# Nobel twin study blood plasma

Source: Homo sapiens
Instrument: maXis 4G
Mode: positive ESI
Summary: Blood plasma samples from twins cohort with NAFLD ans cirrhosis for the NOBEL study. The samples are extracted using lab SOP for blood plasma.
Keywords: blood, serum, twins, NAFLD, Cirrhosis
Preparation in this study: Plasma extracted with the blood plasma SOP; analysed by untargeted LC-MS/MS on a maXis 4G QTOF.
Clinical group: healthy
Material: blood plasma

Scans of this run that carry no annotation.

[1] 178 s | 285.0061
117.0558:22 130.0639:8 131.0746:6 143.0722:15 144.0446:8 144.0757:5 145.0484:5 169.0527:6 197.9724:5 211.9921:6 223.9715:15 225.9670:54 226.9714:5 238.9985:9 265.9799:15 266.9805:12 267.9797:100 268.9879:11

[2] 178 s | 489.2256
110.0711:100 130.0614:26 212.1178:45 213.0812:23 237.1606:22 257.0715:25 257.1371:90 281.0095:21 284.0058:22 285.1349:74 352.1672:22 395.1448:25 423.2596:27 429.6743:25 452.0394:21 467.2780:21 471.2042:29 489.2299:82

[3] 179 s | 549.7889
84.0455:15 110.0715:15 165.0906:17 173.1278:16 199.0747:19 210.0626:17 210.9258:19 216.9413:16 217.0104:17 327.7242:16 421.4044:17 444.0760:17 454.8921:19 510.9919:18 526.9974:36 547.2371:18 547.2668:18 549.7875:100

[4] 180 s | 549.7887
110.0709:28 138.0643:12 223.1055:15 250.0505:17 339.1310:15 349.9565:13 403.9991:16 427.9613:15 440.0143:13 460.8748:13 507.4976:27 509.6862:13 519.5121:13 526.5093:23 526.9977:13 529.5007:16 534.5046:22 549.7818:100

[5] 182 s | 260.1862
80.9486:15 85.0283:40 99.0797:9 103.0444:9 115.0737:10 120.9542:8 131.0663:8 134.9596:8 135.0800:9 139.0770:8 156.9620:9 157.0249:12 201.1147:31 210.9751:9 212.9898:12 215.0822:11 236.0002:8 260.1874:100

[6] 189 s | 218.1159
76.0184:6 77.0238:8 84.9601:7 91.0491:7 112.9846:6 114.9498:7 119.0871:7 130.0660:7 140.9881:7 142.0939:5 155.0719:7 158.0033:5 159.9464:8 174.9728:7 177.8768:6 189.1362:5 195.0213:5 218.1169:100

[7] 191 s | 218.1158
84.9563:9 118.9227:7 123.0470:8 125.0026:15 133.9684:11 139.0200:7 143.0172:7 146.9808:9 150.0546:7 153.9729:7 159.0974:8 164.9583:7 166.9774:7 167.1004:6 177.0235:8 179.0218:7 192.9198:9 218.1141:100

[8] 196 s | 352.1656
118.0643:4 120.0596:10 120.0813:100 121.0857:9 132.1011:5 146.0614:11 159.0935:9 175.0891:5 188.0698:87 189.0721:8 205.0987:100 206.0991:6 335.1754:4 352.1685:72

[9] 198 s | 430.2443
115.0397:22 123.1149:8 139.9366:9 149.0172:7 156.0823:7 159.0677:10 216.1247:100 217.1267:20 223.0591:6 225.0492:7 265.1203:7 296.0502:7 322.2242:7 334.8473:7 334.8984:8 415.9034:9 428.2009:7 430.2475:85

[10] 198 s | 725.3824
132.0842:19 176.8918:20 240.8392:19 288.1330:22 379.2504:24 380.7145:29 451.0776:19 455.7722:22 515.8512:19 531.3033:18 582.8488:22 603.8298:18 608.8859:22 619.3146:17 636.8279:22 650.8258:22 659.8577:31 725.3846:100

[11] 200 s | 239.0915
119.0493:5 147.0833:5 165.0584:6 175.0781:10 178.1219:3 179.0719:76 180.0745:8 187.1268:3 193.0874:80 194.0882:5 197.9328:3 213.9970:3 221.0805:17 239.0898:100

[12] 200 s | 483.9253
86.0961:100 132.1008:32 155.0067:6 159.0936:31 160.0775:7 164.1109:9 173.1296:8 226.0557:6 241.1191:6 278.1426:7 287.1059:11 323.1860:8 323.6830:7 343.1686:6 375.1209:6 395.2226:8 475.0901:6 481.2560:9

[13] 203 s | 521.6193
86.0963:100 132.1009:70 159.0897:26 160.0761:12 162.9630:13 220.8935:16 239.1189:17 248.9999:11 252.1143:12 256.1490:13 278.1417:12 331.9014:12 356.9184:13 440.2233:13 460.2735:13 498.4902:14 507.5047:23 508.4961:15

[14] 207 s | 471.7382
86.0963:100 132.1016:61 134.1086:4 159.0950:5 245.1844:15 296.1496:10 324.1431:14 325.1489:5 397.1815:5

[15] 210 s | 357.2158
81.0683:11 115.0398:10 123.1176:28 143.0941:51 145.0499:11 159.0648:22 176.0903:5 202.1080:22 216.1243:50 217.1278:7 228.1227:5 245.1613:5 250.1555:100 263.1653:6 357.2138:88

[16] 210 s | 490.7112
83.0601:6 86.0958:4 110.0693:8 165.0706:4 188.8616:5 235.0731:4 309.0847:5 334.1066:4 368.1353:4 373.1353:7 404.1699:9 412.9071:4 419.1646:7 419.6740:4 434.1696:4 459.7006:4 472.1472:4 490.7090:100

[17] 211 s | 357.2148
81.0719:5 84.0826:5 102.0912:6 115.0400:16 123.1160:19 143.0942:23 145.0495:7 156.0477:4 159.0660:20 176.0922:6 202.1066:38 216.1234:41 228.1195:5 250.1542:100 291.1937:5 324.2182:4 341.2483:8 357.2145:78

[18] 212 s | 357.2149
84.0806:6 123.1185:17 143.0932:36 145.0520:11 156.1008:10 159.0663:13 167.0646:6 202.1079:28 216.1211:18 245.1506:8 250.1057:9 250.1549:100 251.1504:9 263.1613:7 291.2002:7 300.0619:10 334.3307:6 357.2192:70

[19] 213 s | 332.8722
81.0707:31 84.0809:20 120.9687:15 143.0401:16 143.0939:48 145.0498:36 159.0627:22 183.0691:16 190.1259:33 202.1084:100 216.1228:69 228.1224:19 250.1414:16 261.8314:15 269.2316:15 270.1715:25 292.9040:25 313.2171:17

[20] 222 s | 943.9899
174.8800:14 230.0631:17 248.9349:15 296.1581:26 450.1194:15 473.1612:14 479.9394:14 598.1398:14 654.3970:16 669.9562:17 682.1098:15 725.0947:15 753.4288:23 767.0405:14 868.2397:19 936.8265:16 942.4761:15 943.9797:100

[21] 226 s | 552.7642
86.0968:100 124.0905:19 132.1038:52 134.0698:22 159.0930:13 173.1279:25 191.0858:12 245.1896:12 254.1140:26 349.0953:13 418.6843:14 421.6848:17 430.6571:21 478.1954:15 479.7209:17 507.4948:14 527.0031:16 543.7578:17

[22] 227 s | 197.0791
85.9445:8 105.0685:17 107.0845:7 111.0111:11 123.0807:9 124.9868:6 139.0752:12 151.0062:7 154.0502:10 155.9726:7 156.1386:9 172.0193:10 175.0299:8 178.1237:10 182.9181:8 183.0530:7 193.0081:16 197.0798:100

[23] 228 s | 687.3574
130.0676:19 159.0915:48 166.0954:14 173.1299:18 284.2084:14 361.6887:14 368.7002:15 462.2319:14 496.2434:27 497.1118:13 503.7516:21 627.3477:16 627.8357:29 664.3397:13 673.3058:15 678.3482:17 679.3459:25 687.3619:100

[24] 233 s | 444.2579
86.0991:25 121.1056:13 123.1143:18 138.9641:13 172.0407:13 173.0803:15 216.1265:63 217.1377:13 226.1064:13 230.1406:58 231.1449:17 232.1429:14 276.9460:15 294.1386:20 331.0436:15 380.1541:17 381.9383:14 444.2571:100

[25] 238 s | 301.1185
81.0687:19 167.0739:21 183.1182:13 198.0775:13 199.1185:15 213.0965:13 214.0530:14 225.0381:15 227.0836:20 227.1149:49 239.0815:16 242.0986:16 255.1142:100 256.1124:47 283.1141:36 284.1069:13 299.1364:17 301.1163:56

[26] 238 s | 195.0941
81.0534:23 98.9853:41 109.0266:32 113.9654:24 115.9625:32 116.0009:24 134.9590:30 135.0424:100 138.0642:17 143.0095:33 147.1139:25 152.9695:22 155.0805:17 161.0603:28 163.0415:15 172.9814:29 177.1096:29 178.9937:29

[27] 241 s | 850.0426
195.0768:17 220.9348:15 221.0851:14 225.9266:20 253.1437:18 357.9433:13 394.9906:15 485.8595:13 541.0330:13 573.3279:12 637.9026:12 674.9662:17 675.9854:19 683.0367:12 750.8596:12 807.9997:100 808.9977:19 850.0369:20

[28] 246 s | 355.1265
123.0797:8 160.0706:10 185.0932:10 193.1421:8 196.0762:8 246.0572:9 251.1787:9 263.0247:9 279.1165:19 280.1239:16 284.9706:9 317.8754:9 321.1168:9 323.1017:100 324.1091:12 330.1321:12 335.2334:14 341.1143:8

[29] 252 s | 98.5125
85.0213:18 87.0033:100 87.0696:20 95.8563:8 96.0080:33 97.0103:14

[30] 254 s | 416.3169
128.0405:7 138.0359:6 140.0671:7 161.0971:5 186.0964:6 193.0905:6 212.9796:5 221.1549:7 239.1190:6 243.0884:6 255.1344:5 271.1445:13 299.1406:100 300.1448:22 308.8143:7 335.9145:5 344.9506:7 416.3159:53

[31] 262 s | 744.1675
101.0716:18 155.0934:21 257.1336:23 293.0212:23 321.0067:26 397.3412:18 421.0392:36 422.0583:27 423.0398:24 424.8131:19 427.0179:18 434.9869:19 506.0743:24 544.4469:19 549.7776:18 565.4727:22 728.0298:19 744.1685:100

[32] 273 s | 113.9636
87.0435:11 98.9797:12 110.0320:16 113.9619:100

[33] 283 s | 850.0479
250.9808:14 259.9305:17 292.0771:19 292.8357:20 316.0165:15 339.2346:13 408.8718:14 431.0957:14 431.9498:16 470.2932:14 493.7868:14 585.3218:16 709.0365:14 738.7147:15 743.7125:16 760.4445:15 808.0027:100 808.9825:21

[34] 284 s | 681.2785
152.0745:24 192.8786:18 200.0858:12 211.1211:12 221.0865:19 221.1318:19 241.9740:12 249.1423:12 264.8972:18 299.0753:12 299.1421:97 333.1456:13 356.8856:13 411.1666:18 428.1819:19 429.1671:100 430.1685:33 526.8199:14

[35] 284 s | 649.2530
83.0786:28 227.1165:21 238.1103:64 255.1124:33 266.1039:20 272.1094:22 281.1316:36 284.1182:20 299.1350:43 300.1527:24 325.1207:100 326.1267:22 350.1528:21 356.1014:23 381.1602:29 631.2359:20 632.2372:50 649.2493:29

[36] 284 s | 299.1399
85.0261:10 87.0427:9 98.9871:11 123.0787:12 143.0166:12 163.0703:10 195.0316:10 196.0773:12 205.1944:11 211.1238:18 212.1177:16 225.1046:15 237.1127:10 239.1241:13 240.1291:20 251.1556:12 271.1597:10 299.1369:100

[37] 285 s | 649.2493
227.1161:23 236.1098:19 238.1074:20 239.1168:25 253.1324:21 255.1171:33 281.1232:22 297.1230:27 299.1359:57 301.1132:19 325.1184:100 326.1179:24 540.8588:19 592.4778:18 616.2633:31 631.2316:34 647.3388:20 649.2502:46

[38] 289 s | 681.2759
174.0703:7 212.0914:9 212.1275:7 218.0869:6 223.1226:6 224.1046:7 225.1054:8 240.1226:6 267.1178:8 285.1192:17 299.1406:100 300.1438:25 365.1524:7 429.1608:56 430.1693:26 649.2507:10 650.2473:8 679.2601:9

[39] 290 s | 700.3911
126.0581:6 138.0555:40 144.0672:9 168.0629:10 183.1543:4 186.0727:23 204.0875:100 205.0910:8 216.1767:4 222.0992:15 285.2537:16 286.2636:6 437.0500:4 587.5627:5 617.1385:4 645.0389:4 697.3293:6

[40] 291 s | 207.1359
99.0813:10 131.0003:9 143.0689:11 143.9998:18 145.0859:9 146.1049:6 149.0143:11 152.1692:7 162.0104:10 164.1199:19 165.1120:9 167.0242:15 180.0192:11 183.0546:11 188.0193:6 194.0099:9 197.1374:6 207.1357:100

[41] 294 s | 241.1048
82.0274:12 96.0895:9 98.0715:11 107.0851:14 131.9725:10 135.0833:10 147.9903:11 149.0149:14 149.0916:10 160.9812:9 180.0065:9 181.1403:11 193.0014:9 193.0511:8 198.0255:10 199.0015:10 237.0110:13 241.1047:100

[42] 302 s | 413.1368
97.1308:7 121.1025:7 132.0892:11 142.9385:100 157.0989:8 171.1122:8 172.1167:9 193.9840:10 197.1334:18 201.1577:9 254.1981:43 255.1999:12 299.1504:10 300.9032:11 313.2045:9 352.1693:19 353.1562:12 413.1362:27

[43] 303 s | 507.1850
128.0611:18 136.9262:20 149.1317:21 154.9323:35 172.9417:27 193.9219:25 234.9472:16 255.2103:18 267.8966:15 271.2052:20 293.1489:20 361.1421:18 407.1200:32 425.1316:16 443.1433:100 444.1498:23 449.2619:15 459.1247:17

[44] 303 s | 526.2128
132.9682:16 149.1300:19 154.9303:27 214.9645:16 219.0313:11 232.9752:20 253.2003:17 271.2061:21 299.2256:24 351.1842:13 407.1260:28 425.1313:26 443.1377:100 444.1447:18 461.1497:22 462.1570:13 484.1705:17 502.1809:15

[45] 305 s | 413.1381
95.0857:14 142.9382:100 160.9466:19 177.1240:16 179.1425:12 183.0727:10 213.1633:14 253.1947:24 254.2010:25 259.1237:16 272.2025:14 288.9965:15 319.2018:10 322.9766:11 351.1321:12 359.8871:22 396.8395:12 411.2668:12

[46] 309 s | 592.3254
104.1078:13 124.9964:18 184.0736:100 314.1211:10 341.9351:10 346.1922:21 406.2153:14 464.2188:28 465.2187:11 466.2368:14 501.1084:10 555.2460:11 570.7424:13 574.3112:28 578.2588:11 589.3093:36 590.3020:21 592.3192:66

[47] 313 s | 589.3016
104.1058:23 184.0746:59 197.1101:19 247.9545:19 253.0370:18 254.9567:15 278.1988:14 299.1373:82 313.1484:15 318.1579:21 333.1901:26 392.1985:27 464.2275:27 466.2353:100 467.2274:19 483.0919:15 582.6364:17 589.2994:29

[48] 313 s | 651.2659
104.1086:15 188.0852:16 190.1001:22 225.0479:17 227.0857:19 231.1113:22 255.1092:27 299.1371:21 302.1228:21 303.1371:16 317.1101:18 319.1467:19 381.0103:18 399.1583:20 427.1573:30 600.5334:15 610.5490:17 651.2665:100

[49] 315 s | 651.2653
128.0497:43 188.0676:43 225.0770:47 255.1054:100 268.0842:43 273.1363:55 299.1375:49 301.1085:57 326.1252:47 329.1489:64 333.1398:83 408.6734:46 427.1567:62 439.9472:52 559.0217:54 621.6516:48 648.3274:43 648.8331:45

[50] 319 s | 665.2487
136.0748:30 173.0855:19 212.0946:20 231.0825:15 233.0925:26 265.1667:18 309.1051:18 315.1086:44 315.1388:100 333.1075:43 381.0660:15 391.0507:14 461.1510:14 505.2919:14 529.2054:20 551.2422:16 637.1491:14 652.6884:17

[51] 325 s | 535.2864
81.0694:27 123.0825:18 204.0885:31 223.1654:22 234.1935:18 241.9666:24 281.1438:20 341.1979:22 359.2222:24 359.2612:100 360.2026:18 360.2566:33 361.2542:25 366.1513:17 413.0334:16 426.7585:18 443.2767:19 455.9832:18

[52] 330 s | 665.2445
172.0778:23 187.0854:27 188.0663:31 269.0891:22 315.0970:74 315.1367:44 333.1171:18 341.1202:25 443.1450:100 444.1508:28 511.1971:46 528.1903:23 529.2085:88 530.2137:27 629.2360:23 631.2462:34 647.2488:28 662.2402:39

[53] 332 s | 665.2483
120.0850:27 172.0698:36 188.0723:57 213.0872:20 233.0950:54 241.1012:18 243.1113:45 311.1384:24 315.0983:66 315.1300:91 333.1009:28 369.1447:19 443.1485:26 494.2968:22 507.2825:18 511.2080:58 529.2166:100 629.2329:22

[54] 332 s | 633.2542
86.0974:8 200.0862:8 211.0978:10 215.1614:9 215.9618:11 225.1062:15 254.1931:13 299.1387:100 300.1460:26 317.1128:16 348.1519:12 383.3217:9 400.3257:13 427.1576:16 429.1591:15 494.2368:9 631.2576:10 633.2615:31

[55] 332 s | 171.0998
84.9571:9 88.9505:10 93.0700:9 110.9743:10 111.0802:9 119.0029:10 171.0994:100

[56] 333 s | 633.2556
184.0724:32 191.0787:18 192.8896:19 226.9242:19 230.9096:19 239.0781:37 260.9970:17 263.9546:19 299.1425:100 300.1022:22 381.3134:43 431.0796:19 440.8188:20 491.2283:17 515.2250:18 549.1035:20 618.3535:19 631.2839:22

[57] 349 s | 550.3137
104.1066:48 125.0000:19 162.9434:15 167.1244:14 184.0747:91 214.9650:13 246.0797:14 249.1857:16 252.1048:12 319.9102:12 377.2608:15 392.8531:16 457.1847:14 475.1985:14 485.6747:17 532.2755:14 547.2256:14 550.3204:100

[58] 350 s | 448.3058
95.0868:19 121.1017:42 145.0993:19 167.0907:20 213.1671:17 238.1737:18 241.1995:18 245.1512:17 285.1225:18 309.2625:69 337.2550:52 355.2614:66 356.2742:29 373.2787:38 404.6545:17 430.2972:39 431.2920:20 448.3024:100

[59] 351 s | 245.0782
76.9253:12 84.9584:11 109.0554:9 113.0563:11 130.0635:8 135.0450:7 147.1174:12 149.1031:14 155.0551:12 166.9816:11 167.1370:13 192.9958:9 207.0357:7 207.0988:8 214.1090:4 229.1105:15 243.2137:8 245.0765:100

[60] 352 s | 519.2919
159.0153:8 163.1527:16 164.1512:17 175.1571:9 184.0737:20 186.0500:8 199.0199:66 210.9757:8 217.0317:16 254.1717:10 285.2664:21 315.1350:10 330.8575:11 426.1418:11 498.2838:11 498.4849:11 510.5095:10 519.2938:100

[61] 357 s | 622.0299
194.8584:3 223.9367:4 229.9211:6 244.1315:4 246.9185:5 247.9386:4 285.9514:5 287.9396:4 351.9587:5 393.9652:4 413.9654:4 416.9576:4 455.9789:5 477.9897:15 540.0090:14 558.0275:7 601.1440:4 622.0303:100

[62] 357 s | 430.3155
85.0271:14 95.0862:15 109.0990:7 135.1154:8 149.0953:7 156.0998:7 190.0973:9 193.0431:9 217.0416:8 249.1458:7 268.0843:7 287.2054:9 331.2188:9 333.0671:10 385.0947:8 386.8932:7 416.2062:7 430.3160:100

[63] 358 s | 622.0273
80.9474:5 131.9598:5 165.8270:5 212.9156:6 225.9257:6 229.9187:7 243.9396:9 246.9186:6 270.9211:6 413.9724:6 455.9887:8 475.9914:11 477.9927:8 502.0711:5 540.0131:9 558.0057:5 600.2471:5 622.0270:100

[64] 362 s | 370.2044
80.9492:10 95.0835:10 107.0844:12 119.0864:10 129.0670:11 131.0114:10 132.0108:16 159.1161:10 165.1292:10 205.1201:12 219.0896:14 228.9786:11 298.1542:11 304.1564:10 324.1992:15 337.1819:13 339.0570:11 370.2063:100

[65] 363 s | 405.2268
115.0372:11 128.0622:11 129.0537:18 136.0556:12 151.1129:11 170.8681:10 174.8791:11 191.0809:12 200.0835:12 255.1210:10 263.0933:11 331.1897:13 341.1275:12 344.9714:13 351.2622:11 403.2110:12 403.3176:11 405.2257:100

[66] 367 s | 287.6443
112.9900:48 136.9327:27 145.0634:22 153.9311:25 162.8006:26 162.9476:80 167.0948:26 180.9549:71 183.9801:24 184.0721:100 199.9651:23 237.9934:24 240.0970:84 242.2486:28 255.9982:28 277.0159:31 278.1208:22 279.1370:74

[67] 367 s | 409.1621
106.0346:4 111.0839:3 132.9964:3 136.1048:3 136.1210:3 144.0904:3 162.0473:5 164.1466:3 182.0813:3 186.0978:3 302.0385:3 345.0678:3 359.3223:3 379.6791:4 380.7640:4 407.1832:4 407.2380:20 409.1656:100

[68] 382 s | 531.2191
86.0996:5 89.0585:5 104.1080:26 125.0010:7 131.0842:5 142.0226:4 159.1167:4 166.0603:5 184.0733:100 185.0674:5 193.1211:5 199.0390:5 254.1450:4 309.1789:9 355.1889:24 464.2566:6 485.2088:6 531.2190:64

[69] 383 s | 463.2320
85.0304:13 113.0222:11 127.1510:10 141.0197:64 163.0779:11 184.0740:25 191.1057:30 203.1044:11 205.1245:27 206.1245:13 217.1196:17 227.1442:11 287.2009:100 288.2021:28 291.0851:10 367.1471:17 393.2487:11 463.2356:50

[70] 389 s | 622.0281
168.0000:3 171.9506:3 219.9463:3 221.1441:4 225.9275:4 229.9188:7 267.9481:3 288.9323:4 289.9476:4 311.9444:5 333.0097:3 336.9592:3 391.9699:3 540.0073:17 541.0078:5 557.9979:5 580.4434:3 622.0319:100

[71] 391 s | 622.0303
203.8491:4 204.9709:5 227.9314:4 268.9862:7 270.0000:4 289.9387:5 309.9504:5 331.9542:5 373.9600:4 393.9714:5 413.9799:5 427.1398:4 455.9886:5 476.0144:5 477.9872:5 523.2850:4 540.0124:14 622.0305:100

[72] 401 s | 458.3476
83.0223:7 83.0848:8 98.0686:9 109.1017:7 123.1151:13 161.1297:8 225.0735:8 225.1621:8 290.2865:8 315.2593:10 322.2285:10 337.2014:9 355.0703:12 359.9797:7 387.1905:8 400.9449:9 411.0884:7 458.3510:100

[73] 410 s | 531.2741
81.0311:17 107.0838:18 118.0848:24 119.0838:100 145.0968:17 213.9814:15 227.0427:14 254.9613:15 282.1206:14 358.1822:18 376.2044:17 377.0197:17 415.1869:24 415.2128:25 416.2252:14 498.4847:14 511.4797:18 528.3006:17

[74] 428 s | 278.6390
95.0846:40 104.1063:52 114.9854:20 124.9994:29 134.1037:36 136.9302:38 162.9480:53 163.0191:18 167.0481:24 184.0690:87 200.9982:18 211.0632:18 222.0904:22 240.0997:41 255.1101:17 260.1337:20 262.0057:18 270.1407:100
